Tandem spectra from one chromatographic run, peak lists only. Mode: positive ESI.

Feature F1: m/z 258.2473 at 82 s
103.073 | 999 / 258.251 | 762 / 123.115 | 415 / 117.090 | 406 / 135.114 | 406 / 89.058 | 373 / 111.082 | 355 / 145.121 | 313 / 164.146 | 305 / 241.234 | 305 / 237.217 | 288 / 188.063 | 229 / 136.118 | 220 / 159.137 | 220

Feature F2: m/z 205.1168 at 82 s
188.071 | 999 / 146.059 | 250 / 189.072 | 133 / 117.058 | 115 / 143.071 | 107 / 144.079 | 94 / 115.053 | 87 / 118.065 | 85 / 131.070 | 55 / 130.065 | 54 / 132.080 | 46 / 142.063 | 43 / 159.088 | 41 / 91.053 | 39

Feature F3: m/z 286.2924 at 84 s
103.074 | 999 / 201.186 | 684 / 117.090 | 594 / 173.150 | 522 / 125.096 | 495 / 145.120 | 405 / 195.172 | 378 / 205.196 | 378 / 233.215 | 378 / 111.114 | 369 / 111.080 | 315 / 187.166 | 315 / 135.117 | 297 / 163.145 | 288

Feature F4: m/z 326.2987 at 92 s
285.277 | 999 / 267.268 | 236 / 286.278 | 198 / 103.073 | 122 / 303.288 | 105 / 109.102 | 67 / 287.284 | 54 / 137.130 | 46 / 244.233 | 44 / 268.268 | 44 / 112.120 | 41 / 165.163 | 40 / 131.106 | 38 / 97.108 | 36

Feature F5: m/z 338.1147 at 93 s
183.096 | 999 / 265.267 | 757 / 178.117 | 635 / 197.013 | 635 / 181.083 | 605 / 222.090 | 605 / 332.215 | 575 / 336.180 | 575 / 206.089 | 545 / 321.109 | 484

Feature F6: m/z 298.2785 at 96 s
257.247 | 999 / 275.256 | 236 / 239.238 | 214 / 259.246 | 123 / 123.116 | 117 / 258.247 | 117 / 276.259 | 98 / 137.131 | 85 / 217.987 | 72 / 169.197 | 69 / 111.117 | 66 / 187.173 | 66 / 221.222 | 66 / 225.110 | 66

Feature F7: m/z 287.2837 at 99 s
285.278 | 999 / 109.101 | 170 / 135.113 | 143 / 181.159 | 140 / 202.189 | 130 / 145.122 | 126 / 287.282 | 112 / 125.095 | 109 / 103.076 | 106 / 173.152 | 106 / 153.128 | 92 / 163.150 | 92 / 117.091 | 89 / 99.089 | 85

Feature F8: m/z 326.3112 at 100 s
285.277 | 999 / 286.280 | 239 / 303.287 | 148 / 267.264 | 102 / 137.130 | 87 / 117.090 | 61 / 167.143 | 61 / 177.167 | 52 / 111.116 | 51 / 265.252 | 48 / 268.272 | 48 / 304.291 | 42 / 299.045 | 37 / 129.090 | 36

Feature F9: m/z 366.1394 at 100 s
366.134 | 999 / 181.080 | 174 / 135.120 | 163 / 192.055 | 163 / 199.165 | 134 / 293.154 | 122 / 209.082 | 116 / 364.246 | 116 / 183.096 | 105 / 285.280 | 87

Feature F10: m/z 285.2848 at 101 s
103.073 | 999 / 135.113 | 702 / 153.127 | 594 / 177.165 | 540 / 131.107 | 495 / 247.243 | 495 / 125.096 | 441 / 117.092 | 423 / 149.132 | 414 / 97.064 | 405 / 181.157 | 396 / 163.147 | 387 / 265.250 | 369 / 139.112 | 360

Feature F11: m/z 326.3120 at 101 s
285.278 | 999 / 286.280 | 205 / 303.288 | 173 / 265.251 | 144 / 267.267 | 129 / 137.134 | 87 / 109.101 | 82 / 139.113 | 70 / 292.008 | 63 / 249.264 | 61 / 268.266 | 59 / 287.278 | 59 / 110.069 | 57 / 229.217 | 57

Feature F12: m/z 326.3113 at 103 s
285.277 | 999 / 267.269 | 307 / 303.289 | 272 / 286.282 | 252 / 268.272 | 115 / 111.115 | 106 / 191.180 | 84 / 229.219 | 78 / 215.198 | 72 / 304.290 | 68 / 287.279 | 65 / 115.072 | 45 / 163.147 | 45 / 249.107 | 45

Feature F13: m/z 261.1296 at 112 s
261.129 | 999 / 188.068 | 153 / 259.113 | 63 / 121.068 | 58 / 259.192 | 58 / 209.112 | 56 / 113.055 | 53 / 143.990 | 53 / 171.105 | 53 / 117.060 | 51 / 154.987 | 51 / 189.135 | 51 / 259.048 | 51 / 120.062 | 49

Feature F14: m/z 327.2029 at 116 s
285.277 | 999 / 303.288 | 306 / 286.283 | 201 / 267.265 | 180 / 133.086 | 98 / 111.118 | 86 / 304.290 | 73 / 244.000 | 58 / 268.267 | 58 / 125.100 | 56 / 109.099 | 51 / 177.110 | 51 / 137.130 | 49 / 141.163 | 49

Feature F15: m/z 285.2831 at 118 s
103.074 | 999 / 117.092 | 826 / 229.216 | 638 / 215.198 | 616 / 201.184 | 511 / 135.115 | 488 / 145.123 | 473 / 131.104 | 451 / 283.151 | 428 / 173.157 | 405 / 139.112 | 383 / 271.088 | 375 / 247.243 | 368 / 187.166 | 338

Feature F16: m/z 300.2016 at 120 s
257.247 | 999 / 283.177 | 317 / 275.253 | 295 / 258.249 | 238 / 137.058 | 231 / 259.255 | 149 / 285.278 | 146 / 103.072 | 125 / 239.236 | 122 / 95.084 | 116 / 133.080 | 104 / 177.109 | 100 / 149.128 | 94 / 183.175 | 79

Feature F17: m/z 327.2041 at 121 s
285.277 | 999 / 286.282 | 328 / 267.265 | 145 / 268.269 | 139 / 303.287 | 139 / 117.092 | 136 / 171.103 | 136 / 111.117 | 114 / 109.098 | 103 / 131.101 | 89 / 111.072 | 72 / 124.117 | 72 / 172.012 | 67 / 195.004 | 67

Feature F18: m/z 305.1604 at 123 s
305.157 | 999 / 137.058 | 378 / 273.113 | 72 / 285.277 | 58 / 153.066 | 50 / 226.069 | 50 / 94.043 | 48 / 169.078 | 48 / 198.069 | 48 / 104.048 | 46 / 161.093 | 46 / 173.117 | 46 / 188.075 | 46 / 190.880 | 46

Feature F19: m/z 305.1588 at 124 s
305.155 | 999 / 137.059 | 171 / 122.034 | 99 / 285.279 | 93 / 303.291 | 83 / 159.096 | 70 / 138.063 | 67 / 103.073 | 65 / 152.060 | 65 / 127.042 | 60 / 170.072 | 60 / 194.954 | 57 / 282.008 | 57 / 143.069 | 54

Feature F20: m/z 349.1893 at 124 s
185.078 | 999 / 153.054 | 439 / 139.039 | 364 / 186.082 | 355 / 347.208 | 252 / 169.130 | 215 / 333.158 | 215 / 112.082 | 205 / 171.152 | 205 / 305.822 | 205 / 232.147 | 196 / 110.035 | 187 / 128.040 | 187 / 221.078 | 187

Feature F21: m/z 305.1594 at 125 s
305.157 | 999 / 137.059 | 384 / 138.061 | 140 / 303.143 | 112 / 303.284 | 94 / 263.099 | 91 / 285.279 | 91 / 243.109 | 87 / 259.138 | 87 / 169.042 | 84 / 125.058 | 80 / 173.905 | 80 / 107.049 | 77 / 167.070 | 77

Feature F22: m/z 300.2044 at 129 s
257.246 | 999 / 283.175 | 979 / 137.059 | 510 / 133.085 | 366 / 134.088 | 219 / 275.256 | 202 / 177.111 | 195 / 122.037 | 154 / 239.235 | 144 / 171.101 | 140 / 285.279 | 140 / 258.247 | 137 / 197.122 | 133 / 178.114 | 123

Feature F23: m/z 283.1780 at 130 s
133.086 | 999 / 117.090 | 752 / 103.075 | 629 / 149.134 | 530 / 111.114 | 395 / 135.118 | 358 / 159.135 | 333 / 131.106 | 327 / 109.101 | 314 / 111.078 | 302 / 173.153 | 271 / 104.079 | 259 / 177.112 | 259 / 177.162 | 253

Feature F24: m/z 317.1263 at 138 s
209.080 | 999 / 227.090 | 412 / 194.056 | 404 / 281.102 | 388 / 149.059 | 368 / 197.077 | 320 / 263.092 | 315 / 251.091 | 263 / 282.105 | 226 / 185.080 | 194 / 195.058 | 182 / 210.084 | 166 / 179.028 | 150 / 219.135 | 150

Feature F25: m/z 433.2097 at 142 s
284.129 | 999 / 401.198 | 604 / 244.140 | 558 / 426.731 | 558 / 238.104 | 534 / 413.068 | 534 / 147.086 | 511 / 176.106 | 511 / 195.076 | 511 / 222.087 | 511 / 319.063 | 511 / 141.967 | 488 / 286.194 | 488 / 323.192 | 488

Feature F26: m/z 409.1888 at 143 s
151.094 | 999 / 407.179 | 956 / 391.217 | 617 / 217.067 | 595 / 181.083 | 574 / 279.134 | 553 / 284.692 | 553 / 343.105 | 553 / 353.184 | 553 / 347.120 | 510 / 208.141 | 489 / 263.118 | 468 / 265.125 | 468 / 393.228 | 468

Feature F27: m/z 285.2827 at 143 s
103.076 | 999 / 283.150 | 823 / 283.115 | 724 / 243.131 | 516 / 117.092 | 505 / 187.176 | 505 / 139.110 | 461 / 153.123 | 439 / 111.113 | 428 / 201.180 | 406 / 121.095 | 395 / 215.197 | 384 / 135.111 | 362 / 247.243 | 362

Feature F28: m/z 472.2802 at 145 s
455.248 | 999 / 456.249 | 372 / 457.248 | 148 / 261.139 | 140 / 472.273 | 123 / 177.108 | 101 / 235.092 | 95 / 469.164 | 92 / 131.076 | 90 / 305.158 | 90 / 424.217 | 81 / 411.221 | 78 / 133.083 | 76 / 406.880 | 73

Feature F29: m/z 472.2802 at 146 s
455.247 | 999 / 456.248 | 271 / 472.275 | 182 / 305.163 | 109 / 470.174 | 105 / 123.043 | 86 / 306.162 | 86 / 177.114 | 83 / 431.157 | 80 / 116.070 | 77 / 283.142 | 77 / 377.698 | 77 / 411.228 | 73 / 155.075 | 70

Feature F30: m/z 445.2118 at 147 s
265.143 | 999 / 266.145 | 221 / 247.132 | 207 / 199.111 | 84 / 211.109 | 73 / 395.224 | 73 / 95.052 | 69 / 221.068 | 69 / 133.085 | 64 / 217.122 | 61 / 229.124 | 58 / 341.053 | 55 / 283.146 | 53 / 175.110 | 49

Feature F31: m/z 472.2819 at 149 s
455.245 | 999 / 456.248 | 462 / 472.276 | 195 / 221.141 | 92 / 470.237 | 92 / 317.059 | 86 / 331.175 | 86 / 383.197 | 86 / 195.129 | 79 / 219.121 | 79 / 365.150 | 79 / 173.090 | 76 / 177.110 | 76 / 219.057 | 76

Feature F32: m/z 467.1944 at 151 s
225.071 | 999 / 419.233 | 908 / 229.155 | 787 / 227.131 | 697 / 231.055 | 697 / 285.152 | 697 / 347.672 | 697 / 313.110 | 666 / 325.181 | 666 / 139.068 | 636 / 203.107 | 636 / 264.093 | 636 / 464.186 | 636 / 465.191 | 636

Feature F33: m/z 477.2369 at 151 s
263.122 | 999 / 133.049 | 711 / 259.076 | 691 / 100.073 | 519 / 388.132 | 519 / 374.194 | 500 / 475.194 | 500 / 145.070 | 480 / 161.131 | 480 / 165.095 | 480 / 101.066 | 461 / 115.036 | 461 / 265.193 | 461 / 348.154 | 461

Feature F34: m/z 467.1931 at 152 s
467.188 | 999 / 151.038 | 78 / 306.062 | 78 / 104.030 | 72 / 279.108 | 72 / 200.112 | 69 / 237.056 | 69 / 134.965 | 66 / 155.066 | 66 / 188.073 | 66 / 215.132 | 66 / 380.222 | 66 / 465.318 | 66 / 193.043 | 63

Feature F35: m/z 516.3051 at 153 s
499.273 | 999 / 516.299 | 514 / 500.277 | 308 / 261.132 | 129 / 501.274 | 126 / 305.154 | 118 / 177.108 | 115 / 155.072 | 104 / 99.045 | 91 / 444.440 | 75 / 511.565 | 72 / 146.056 | 70 / 226.075 | 70 / 514.361 | 67

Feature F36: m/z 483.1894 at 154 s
315.125 | 999 / 283.155 | 525 / 481.208 | 474 / 316.131 | 449 / 284.102 | 399 / 475.902 | 387 / 137.060 | 362 / 369.678 | 362 / 237.105 | 325 / 285.117 | 325 / 301.108 | 325 / 434.720 | 325 / 217.116 | 312 / 121.064 | 300

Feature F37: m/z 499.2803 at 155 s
137.058 | 999 / 133.086 | 872 / 497.257 | 718 / 305.158 | 681 / 271.096 | 663 / 393.210 | 599 / 177.111 | 572 / 181.050 | 509 / 261.132 | 500 / 155.069 | 491 / 173.081 | 491 / 195.120 | 436 / 239.146 | 409 / 269.106 | 391

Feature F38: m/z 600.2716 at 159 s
249.110 | 999 / 267.122 | 922 / 250.116 | 416 / 159.081 | 233 / 231.099 | 143 / 187.071 | 140 / 251.128 | 133 / 520.335 | 123 / 129.070 | 110 / 409.205 | 93 / 512.680 | 87 / 190.093 | 80 / 199.075 | 80 / 200.086 | 80

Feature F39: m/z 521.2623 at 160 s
521.255 | 999 / 249.115 | 44 / 501.274 | 32 / 321.168 | 26 / 158.044 | 22 / 283.071 | 22 / 300.153 | 22 / 518.304 | 22 / 308.096 | 22 / 518.612 | 22 / 183.014 | 21 / 302.113 | 21 / 444.092 | 21 / 110.031 | 20

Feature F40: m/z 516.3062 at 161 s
499.274 | 999 / 500.277 | 342 / 133.085 | 129 / 305.162 | 101 / 257.135 | 97 / 181.049 | 90 / 177.113 | 86 / 501.278 | 86 / 459.274 | 73 / 261.132 | 67 / 306.157 | 67 / 251.050 | 60 / 349.185 | 60 / 441.247 | 58

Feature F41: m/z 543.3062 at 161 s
543.301 | 999 / 133.083 | 236 / 261.128 | 196 / 305.159 | 189 / 177.110 | 182 / 243.119 | 169 / 541.182 | 152 / 278.085 | 142 / 99.042 | 132 / 155.068 | 128 / 411.224 | 125 / 217.103 | 118 / 455.245 | 115 / 111.042 | 108

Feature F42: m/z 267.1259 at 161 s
249.109 | 999 / 250.112 | 190 / 187.076 | 136 / 189.090 | 134 / 231.100 | 101 / 128.062 | 99 / 131.051 | 92 / 189.053 | 92 / 144.055 | 89 / 207.096 | 89 / 217.082 | 87 / 145.065 | 82 / 247.141 | 78 / 116.061 | 73

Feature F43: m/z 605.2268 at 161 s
365.134 | 999 / 587.337 | 314 / 434.267 | 276 / 195.084 | 266 / 328.136 | 257 / 407.172 | 257 / 441.105 | 247 / 171.074 | 238 / 254.026 | 238 / 261.077 | 238 / 320.118 | 238 / 175.094 | 228 / 251.109 | 228 / 157.061 | 219

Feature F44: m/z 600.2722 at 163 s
249.111 | 999 / 267.122 | 456 / 251.124 | 144 / 250.115 | 143 / 189.090 | 85 / 268.129 | 83 / 204.077 | 64 / 219.101 | 63 / 157.062 | 60 / 221.114 | 56 / 161.098 | 53 / 193.087 | 52 / 173.058 | 50 / 411.153 | 49

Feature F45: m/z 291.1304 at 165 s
233.068 | 999 / 272.149 | 813 / 272.179 | 790 / 273.085 | 790 / 245.095 | 767 / 207.081 | 743 / 277.095 | 743 / 139.056 | 720 / 163.029 | 627 / 187.032 | 627 / 188.071 | 627 / 243.084 | 604 / 247.094 | 604 / 252.132 | 604

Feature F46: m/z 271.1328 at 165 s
271.129 | 999 / 233.068 | 211 / 251.076 | 131 / 197.108 | 108 / 144.076 | 104 / 155.068 | 104 / 247.106 | 104 / 253.152 | 100 / 237.178 | 92 / 249.119 | 92 / 154.975 | 88 / 188.072 | 88 / 223.184 | 88 / 102.088 | 85

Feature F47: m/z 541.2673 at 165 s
541.262 | 999 / 219.101 | 736 / 133.086 | 710 / 177.111 | 684 / 239.149 | 412 / 305.161 | 395 / 349.183 | 366 / 131.071 | 349 / 411.221 | 349 / 199.094 | 315 / 261.134 | 315 / 393.213 | 315 / 331.177 | 306 / 437.231 | 289

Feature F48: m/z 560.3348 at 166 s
543.298 | 999 / 560.329 | 461 / 544.301 | 359 / 305.157 | 82 / 545.299 | 70 / 499.275 | 61 / 133.085 | 60 / 177.111 | 56 / 349.183 | 52 / 546.310 | 52 / 111.042 | 42 / 125.057 | 39 / 261.135 | 39 / 455.263 | 39

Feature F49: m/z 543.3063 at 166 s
541.263 | 999 / 221.136 | 152 / 133.085 | 148 / 239.148 | 120 / 305.154 | 107 / 157.062 | 91 / 181.051 | 89 / 393.218 | 89 / 237.108 | 82 / 177.112 | 77 / 500.286 | 77 / 219.101 | 75 / 173.078 | 73 / 331.170 | 70

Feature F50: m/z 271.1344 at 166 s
271.130 | 999 / 233.067 | 189 / 207.053 | 124 / 196.088 | 96 / 249.056 | 96 / 251.076 | 96 / 227.108 | 93 / 241.126 | 89 / 210.116 | 86 / 214.112 | 86 / 144.078 | 82 / 205.092 | 82 / 226.095 | 82 / 229.219 | 82

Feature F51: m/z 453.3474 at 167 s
453.341 | 999 / 239.091 | 300 / 435.332 | 292 / 227.088 | 281 / 347.152 | 160 / 114.090 | 152 / 181.048 | 148 / 182.047 | 148 / 279.093 | 114 / 326.097 | 106 / 437.193 | 106 / 205.083 | 103 / 209.167 | 103 / 277.145 | 99

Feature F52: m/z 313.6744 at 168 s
305.155 | 999 / 149.059 | 840 / 230.110 | 324 / 208.103 | 304 / 151.039 | 291 / 207.048 | 251 / 247.103 | 251 / 133.082 | 232 / 251.085 | 218 / 311.124 | 205 / 203.078 | 198 / 163.110 | 192 / 219.119 | 192 / 253.145 | 185

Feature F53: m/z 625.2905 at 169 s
197.079 | 999 / 365.126 | 970 / 411.190 | 770 / 571.041 | 770 / 219.098 | 742 / 594.650 | 742 / 623.435 | 742 / 173.088 | 714 / 122.031 | 656 / 162.091 | 656 / 341.200 | 656 / 398.184 | 656 / 490.067 | 656 / 585.325 | 656

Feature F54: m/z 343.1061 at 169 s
181.049 | 999 / 325.090 | 290 / 163.074 | 247 / 105.032 | 205 / 199.058 | 178 / 155.070 | 140 / 164.079 | 120 / 182.053 | 98 / 145.049 | 74 / 213.159 | 61 / 231.167 | 57 / 138.031 | 56 / 137.021 | 51 / 153.057 | 50

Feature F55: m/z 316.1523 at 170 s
316.148 | 999 / 149.059 | 459 / 314.142 | 239 / 150.061 | 165 / 133.084 | 155 / 177.056 | 139 / 186.082 | 118 / 219.120 | 118 / 105.031 | 102 / 208.101 | 102 / 306.160 | 87 / 301.114 | 79 / 254.143 | 73 / 252.131 | 71

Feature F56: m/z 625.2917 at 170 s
625.284 | 999 / 365.136 | 164 / 137.060 | 110 / 197.081 | 110 / 366.132 | 86 / 386.227 | 83 / 103.055 | 80 / 181.045 | 74 / 213.084 | 74 / 246.990 | 71 / 570.604 | 71 / 251.097 | 68 / 454.912 | 68 / 517.124 | 68

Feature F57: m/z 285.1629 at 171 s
177.113 | 999 / 188.100 | 589 / 283.149 | 538 / 133.084 | 525 / 221.142 | 512 / 223.205 | 435 / 210.108 | 333 / 211.120 | 333 / 215.190 | 333 / 139.111 | 320 / 170.072 | 320 / 179.172 | 320 / 204.176 | 320 / 233.151 | 320

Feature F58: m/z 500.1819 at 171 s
181.048 | 999 / 343.101 | 373 / 199.059 | 195 / 182.052 | 111 / 325.095 | 96 / 153.052 | 69 / 183.056 | 69 / 291.034 | 59 / 227.077 | 54 / 418.247 | 54 / 304.106 | 52 / 428.256 | 50 / 456.261 | 50 / 344.101 | 46

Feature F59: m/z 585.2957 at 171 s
585.288 | 999 / 287.145 | 116 / 349.182 | 100 / 305.156 | 79 / 177.110 | 68 / 306.159 | 67 / 133.084 | 64 / 155.071 | 54 / 393.211 | 50 / 217.110 | 47 / 99.041 | 46 / 375.194 | 45 / 499.276 | 43 / 173.081 | 42

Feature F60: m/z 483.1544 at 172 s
181.048 | 999 / 151.039 | 248 / 231.060 | 202 / 153.051 | 199 / 140.046 | 185 / 241.071 | 141 / 200.069 | 121 / 199.063 | 115 / 157.083 | 110 / 137.057 | 101 / 343.105 | 95 / 182.046 | 90 / 249.080 | 84 / 267.082 | 81

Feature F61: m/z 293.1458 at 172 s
293.142 | 999 / 285.160 | 251 / 188.100 | 150 / 233.065 | 129 / 133.084 | 122 / 274.169 | 118 / 163.027 | 92 / 197.107 | 86 / 174.073 | 79 / 189.042 | 73 / 183.076 | 66 / 251.082 | 60 / 263.928 | 60 / 195.073 | 56

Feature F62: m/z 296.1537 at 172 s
296.151 | 999 / 257.246 | 349 / 294.142 | 155 / 210.119 | 86 / 166.085 | 82 / 151.040 | 71 / 279.131 | 71 / 239.234 | 67 / 279.165 | 65 / 181.044 | 63 / 125.065 | 56 / 139.051 | 56 / 161.061 | 56 / 275.254 | 56

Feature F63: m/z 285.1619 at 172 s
210.117 | 999 / 188.102 | 921 / 251.119 | 726 / 133.084 | 675 / 274.164 | 610 / 102.067 | 558 / 275.169 | 493 / 265.249 | 480 / 265.144 | 467 / 123.039 | 454 / 225.111 | 454 / 177.111 | 428 / 283.154 | 428 / 249.145 | 415

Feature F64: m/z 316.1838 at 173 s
133.085 | 999 / 175.094 | 661 / 149.058 | 613 / 241.134 | 415 / 219.122 | 405 / 177.110 | 386 / 105.030 | 362 / 197.108 | 343 / 263.149 | 251 / 217.110 | 246 / 221.140 | 232 / 283.156 | 222 / 285.158 | 222 / 99.043 | 212

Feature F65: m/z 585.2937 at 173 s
585.287 | 999 / 177.112 | 137 / 583.296 | 135 / 181.048 | 104 / 349.182 | 96 / 525.307 | 96 / 283.081 | 78 / 134.091 | 67 / 133.087 | 65 / 337.121 | 65 / 545.247 | 65 / 132.087 | 62 / 136.079 | 62 / 268.206 | 60

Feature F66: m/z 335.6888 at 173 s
327.168 | 999 / 316.180 | 440 / 327.672 | 331 / 133.083 | 288 / 208.099 | 282 / 230.111 | 138 / 252.126 | 138 / 328.171 | 119 / 316.677 | 114 / 261.131 | 109 / 303.148 | 109 / 111.042 | 106 / 129.056 | 106 / 167.067 | 100

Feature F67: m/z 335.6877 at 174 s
327.170 | 999 / 316.180 | 342 / 327.673 | 332 / 133.084 | 178 / 208.100 | 173 / 316.682 | 173 / 230.113 | 160 / 233.065 | 127 / 197.111 | 110 / 252.123 | 110 / 305.158 | 109 / 177.111 | 100 / 274.140 | 92 / 324.687 | 86

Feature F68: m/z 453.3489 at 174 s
435.331 | 999 / 182.155 | 914 / 100.111 | 846 / 127.038 | 660 / 445.543 | 542 / 128.039 | 508 / 137.059 | 508 / 199.213 | 474 / 111.047 | 457 / 263.076 | 457 / 109.064 | 423 / 113.112 | 406 / 369.081 | 406 / 121.036 | 389

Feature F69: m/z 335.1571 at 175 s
335.153 | 999 / 327.174 | 330 / 324.689 | 189 / 263.154 | 128 / 316.181 | 120 / 333.176 | 101 / 305.162 | 96 / 241.139 | 90 / 303.142 | 90 / 326.729 | 82 / 296.154 | 80 / 274.140 | 77 / 320.189 | 74 / 285.162 | 72

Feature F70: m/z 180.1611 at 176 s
163.131 | 999 / 107.069 | 729 / 154.073 | 385 / 119.054 | 268 / 126.042 | 220 / 101.095 | 178 / 163.027 | 165 / 128.057 | 144 / 161.059 | 144 / 157.053 | 139 / 165.137 | 102 / 160.094 | 100 / 141.072 | 94 / 145.012 | 94

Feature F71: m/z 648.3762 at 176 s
648.380 | 999 / 631.354 | 840 / 632.354 | 194 / 133.085 | 120 / 633.362 | 101 / 591.350 | 89 / 199.093 | 87 / 261.128 | 77 / 485.345 | 74 / 217.104 | 70 / 392.201 | 68 / 587.332 | 62 / 167.083 | 58 / 393.212 | 58

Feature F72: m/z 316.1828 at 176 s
149.057 | 999 / 277.096 | 452 / 307.172 | 447 / 233.070 | 405 / 189.043 | 358 / 251.077 | 347 / 219.128 | 300 / 196.082 | 258 / 316.180 | 253 / 183.073 | 247 / 133.084 | 241 / 99.040 | 229 / 105.032 | 229 / 150.063 | 229

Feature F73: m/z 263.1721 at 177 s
182.105 | 999 / 227.127 | 666 / 245.135 | 506 / 219.091 | 201 / 235.066 | 201 / 227.164 | 194 / 184.103 | 146 / 237.104 | 139 / 125.093 | 132 / 232.037 | 118 / 163.026 | 114 / 209.150 | 108 / 228.132 | 97 / 127.076 | 94

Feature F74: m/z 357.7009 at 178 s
349.183 | 999 / 349.685 | 322 / 338.192 | 229 / 338.691 | 146 / 346.703 | 143 / 350.184 | 117 / 133.085 | 115 / 163.074 | 108 / 339.195 | 98 / 252.127 | 97 / 230.114 | 84 / 219.121 | 81 / 263.147 | 80 / 274.137 | 66

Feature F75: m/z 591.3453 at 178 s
177.109 | 999 / 133.086 | 783 / 221.135 | 346 / 353.213 | 326 / 309.196 | 321 / 265.167 | 311 / 134.088 | 171 / 397.236 | 171 / 503.303 | 166 / 441.267 | 156 / 237.797 | 136 / 139.108 | 130 / 278.089 | 126 / 365.150 | 126

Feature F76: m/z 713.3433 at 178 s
713.335 | 999 / 548.210 | 54 / 141.113 | 50 / 695.361 | 50 / 139.087 | 48 / 183.121 | 48 / 448.262 | 48 / 113.059 | 46 / 256.064 | 46 / 608.367 | 46 / 100.107 | 44 / 209.115 | 44 / 221.131 | 44 / 239.078 | 44

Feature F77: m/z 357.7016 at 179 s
349.184 | 999 / 349.684 | 356 / 338.192 | 280 / 338.693 | 120 / 252.126 | 117 / 350.184 | 115 / 230.112 | 98 / 346.705 | 92 / 133.085 | 75 / 274.140 | 64 / 347.206 | 61 / 177.110 | 52 / 208.098 | 48 / 339.196 | 45

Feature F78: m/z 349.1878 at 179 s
185.113 | 999 / 338.191 | 689 / 338.693 | 342 / 230.113 | 225 / 133.085 | 196 / 274.137 | 195 / 252.123 | 177 / 241.134 | 130 / 296.150 | 112 / 305.157 | 105 / 208.100 | 101 / 261.130 | 101 / 197.108 | 99 / 186.117 | 98

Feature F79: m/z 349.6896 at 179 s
185.114 | 999 / 338.694 | 495 / 252.127 | 327 / 230.112 | 314 / 274.139 | 259 / 208.098 | 229 / 111.042 | 157 / 186.085 | 150 / 133.085 | 135 / 305.158 | 130 / 339.193 | 130 / 338.189 | 128 / 331.167 | 122 / 186.117 | 120

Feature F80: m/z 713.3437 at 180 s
713.335 | 999 / 533.317 | 92 / 192.982 | 76 / 194.124 | 76 / 421.070 | 76 / 493.303 | 76 / 649.977 | 76 / 369.238 | 73 / 397.665 | 73 / 453.243 | 73 / 578.702 | 73 / 137.098 | 70 / 158.114 | 70 / 711.488 | 70

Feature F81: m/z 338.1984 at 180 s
329.186 | 999 / 133.085 | 272 / 329.687 | 228 / 219.121 | 192 / 197.108 | 183 / 330.190 | 161 / 210.116 | 150 / 188.102 | 146 / 241.136 | 143 / 232.129 | 126 / 177.111 | 96 / 263.146 | 91 / 166.089 | 87 / 144.076 | 78

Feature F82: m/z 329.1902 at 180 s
329.186 | 999 / 133.085 | 799 / 318.195 | 751 / 188.102 | 608 / 318.697 | 555 / 177.112 | 526 / 232.128 | 511 / 166.088 | 505 / 210.113 | 298 / 144.076 | 263 / 243.149 | 244 / 221.139 | 214 / 124.082 | 183 / 265.162 | 179

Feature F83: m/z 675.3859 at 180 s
673.340 | 999 / 133.085 | 202 / 177.111 | 89 / 221.137 | 59 / 331.179 | 54 / 393.208 | 52 / 99.042 | 48 / 131.070 | 47 / 327.203 | 43 / 525.282 | 42 / 163.072 | 41 / 365.140 | 39 / 199.096 | 37 / 283.172 | 36

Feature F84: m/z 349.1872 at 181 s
185.114 | 999 / 261.126 | 116 / 340.174 | 108 / 186.118 | 96 / 338.190 | 96 / 338.692 | 84 / 245.144 | 63 / 142.033 | 57 / 230.115 | 55 / 347.162 | 55 / 252.154 | 53 / 339.656 | 53 / 144.852 | 51 / 145.972 | 51

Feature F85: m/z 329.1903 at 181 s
329.186 | 999 / 318.195 | 883 / 133.085 | 541 / 188.103 | 462 / 318.697 | 432 / 166.089 | 431 / 210.116 | 320 / 177.111 | 310 / 221.136 | 291 / 144.076 | 283 / 232.128 | 245 / 254.140 | 223 / 327.207 | 145 / 149.060 | 143

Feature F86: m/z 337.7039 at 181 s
329.185 | 999 / 318.196 | 236 / 329.688 | 214 / 166.089 | 166 / 318.698 | 157 / 133.086 | 153 / 188.104 | 135 / 233.067 | 132 / 144.075 | 131 / 330.189 | 127 / 326.714 | 119 / 232.129 | 102 / 177.110 | 101 / 254.142 | 101

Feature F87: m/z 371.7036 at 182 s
371.698 | 999 / 360.707 | 960 / 361.209 | 654 / 360.205 | 601 / 252.123 | 579 / 230.111 | 443 / 274.138 | 379 / 177.112 | 368 / 347.165 | 341 / 133.085 | 315 / 208.100 | 294 / 296.152 | 245 / 349.184 | 236 / 219.122 | 196

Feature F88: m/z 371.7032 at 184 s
371.698 | 999 / 360.708 | 858 / 230.112 | 565 / 133.084 | 553 / 274.139 | 494 / 252.126 | 458 / 177.111 | 344 / 361.206 | 302 / 208.099 | 284 / 360.204 | 250 / 349.182 | 243 / 369.220 | 216 / 347.165 | 209 / 305.154 | 198

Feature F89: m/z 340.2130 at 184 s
177.111 | 999 / 133.085 | 969 / 199.124 | 725 / 221.136 | 602 / 340.209 | 559 / 243.150 | 293 / 155.098 | 269 / 265.165 | 190 / 102.067 | 153 / 318.194 | 134 / 197.110 | 131 / 309.192 | 127 / 163.074 | 117 / 178.111 | 114

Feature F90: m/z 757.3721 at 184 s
105.075 | 999 / 298.014 | 930 / 563.276 | 930 / 699.389 | 896 / 142.066 | 862 / 370.186 | 827 / 696.170 | 827 / 462.179 | 793 / 755.367 | 793 / 254.124 | 758 / 261.061 | 758 / 331.157 | 758 / 367.147 | 758 / 518.567 | 758

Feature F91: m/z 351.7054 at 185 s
340.708 | 999 / 188.102 | 867 / 166.089 | 818 / 133.086 | 782 / 210.115 | 734 / 232.128 | 671 / 351.702 | 584 / 144.077 | 459 / 177.112 | 412 / 329.184 | 328 / 341.212 | 313 / 254.141 | 292 / 340.205 | 229 / 199.124 | 186

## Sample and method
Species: Homo sapiens
Mass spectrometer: maXis
This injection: material: skin swab
Dataset: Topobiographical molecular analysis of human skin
